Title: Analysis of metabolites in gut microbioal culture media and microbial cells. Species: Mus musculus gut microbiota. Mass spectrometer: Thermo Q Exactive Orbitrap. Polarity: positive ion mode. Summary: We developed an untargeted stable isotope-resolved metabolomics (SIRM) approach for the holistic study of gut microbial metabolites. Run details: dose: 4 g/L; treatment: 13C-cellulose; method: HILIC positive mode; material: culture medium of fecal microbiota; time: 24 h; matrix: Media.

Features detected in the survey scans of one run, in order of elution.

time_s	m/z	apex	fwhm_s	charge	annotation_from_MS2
379	142.0629	1.3e7	9	1
379	358.1388	7.0e6	10	1
379	81.0452	5.9e6	7	-	C4H5N2+
380	360.6864	9.4e6	11	2
382	182.0810	8.3e6	9	1	C9H12NO3+
383	187.1075	7.2e6	9	1
383	198.0252	6.6e6	7	-
383	346.1389	5.4e6	9	1	C17H20N3O5+
384	230.1132	2.6e8	7	1
384	291.1003	8.5e7	7	1	C11H19N2O5S+
384	129.0659	2.2e7	7	1
384	261.0899	2.1e7	7	1	C10H17N2O4S+
384	147.0762	1.7e7	7	1	C5H11N2O3+
384	146.0269	9.0e6	9	1
384	218.1020	8.7e6	9	1
384	184.0715	7.6e6	7	1	C7H10N3O3+
384	219.0431	7.4e6	7	-
384	202.0166	6.6e6	7	-	C7H8NO4S+
384	259.0742	5.9e6	9	-
384	261.1439	5.3e6	9	1
386	176.0916	3.2e7	7	1	C7H14NO4+
386	197.0580	2.3e7	7	1
387	72.0815	9.0e7	4	-
387	177.0868	1.6e7	6	1
387	127.0502	1.1e7	9	-
387	115.0868	6.0e6	10	-	C5H11N2O+
387	145.0970	5.8e6	6	1	C6H13N2O2+
389	180.0765	9.0e6	9	1
390	72.0815	1.3e8	4	-
392	145.0970	7.1e6	16	1	C6H13N2O2+
393	74.0882	2.0e7	9	-
393	112.0508	7.3e6	13	-
396	122.0997	2.9e7	10	-
396	226.0818	5.6e6	13	1	C9H12N3O4+
397	72.0815	2.9e8	10	-
397	120.0930	5.7e7	14	1
397	182.0301	3.3e7	10	1	C5H12NO2S2+
397	74.0881	2.7e7	7	1
397	165.0037	9.9e6	11	1
397	89.1078	9.5e6	16	1	C4H13N2+
397	259.1283	5.6e6	20	1	C11H19N2O5+
397	104.0709	5.4e6	17	1
399	76.0948	1.7e7	14	-
399	202.0819	8.9e6	11	-	C7H12N3O4+
399	185.0554	5.2e6	11	1
400	72.0815	3.5e8	7	-
401	148.0966	3.1e7	20	1	C6H14NO3+
404	230.1131	5.0e7	14	1	C9H16N3O4+
404	86.0969	2.2e7	4	-
406	133.0607	2.9e7	6	-
406	131.0896	1.1e7	7	-
406	115.0505	9.0e6	4	1
407	73.0848	2.4e7	9	-
407	118.0829	1.1e7	19	-
407	260.1236	1.0e7	13	1	C10H18N3O5+
409	132.1018	2.0e7	6	-
409	118.0811	5.8e6	29	-
410	130.0862	2.8e8	14	1	C6H12NO2+
410	243.1083	1.8e7	13	1
410	115.0504	1.5e7	9	1
410	84.0813	5.7e6	13	-	C5H10N+
410	116.0709	5.3e6	10	-	C5H10NO2+
411	123.1030	1.2e7	11	-
413	118.0863	1.9e9	20	1
413	72.0815	8.1e8	17	1
413	119.0896	1.2e8	21	1
413	73.0848	3.6e7	14	-
413	152.0565	1.1e7	11	1
413	170.0921	9.3e6	14	-	C7H12N3O2+
417	246.1807	8.1e6	23	1	C11H24N3O3+
419	720.3656	5.6e6	17	1	C32H50N9O10+
423	72.0815	4.8e8	11	-
424	360.6863	9.8e6	11	2
426	70.0659	6.6e6	9	-
429	130.1590	6.3e6	7	1
431	70.0659	9.6e6	11	1
434	116.0708	1.6e8	17	1
434	130.1590	5.4e6	10	-
436	202.0819	8.7e6	14	1	C7H12N3O4+
436	185.0554	5.5e6	13	1	C7H9N2O4+
437	173.0919	1.6e7	13	1
440	160.0966	2.6e7	10	1	C7H14NO3+
440	143.0814	7.6e6	6	-
443	182.0916	5.1e7	43	-	C8H12N3O2+
443	305.1337	8.1e6	13	1
443	134.0811	5.6e6	9	-
446	72.0816	2.4e7	7	-
447	263.0691	1.1e8	33	1	C9H15N2O5S+
447	158.0923	5.0e7	16	1
447	189.1231	2.1e7	19	1
447	191.1298	2.0e7	19	1
447	104.0709	6.4e6	24	-
449	143.0814	1.2e7	9	1
449	134.0811	8.5e6	6	-
450	123.0441	2.3e7	7	-
450	360.6864	6.2e6	17	2
453	146.1174	3.3e7	13	-	C7H16NO2+
453	148.0966	3.0e7	10	-	C6H14NO3+
456	182.0811	4.9e8	21	1
456	165.0545	1.2e8	21	1
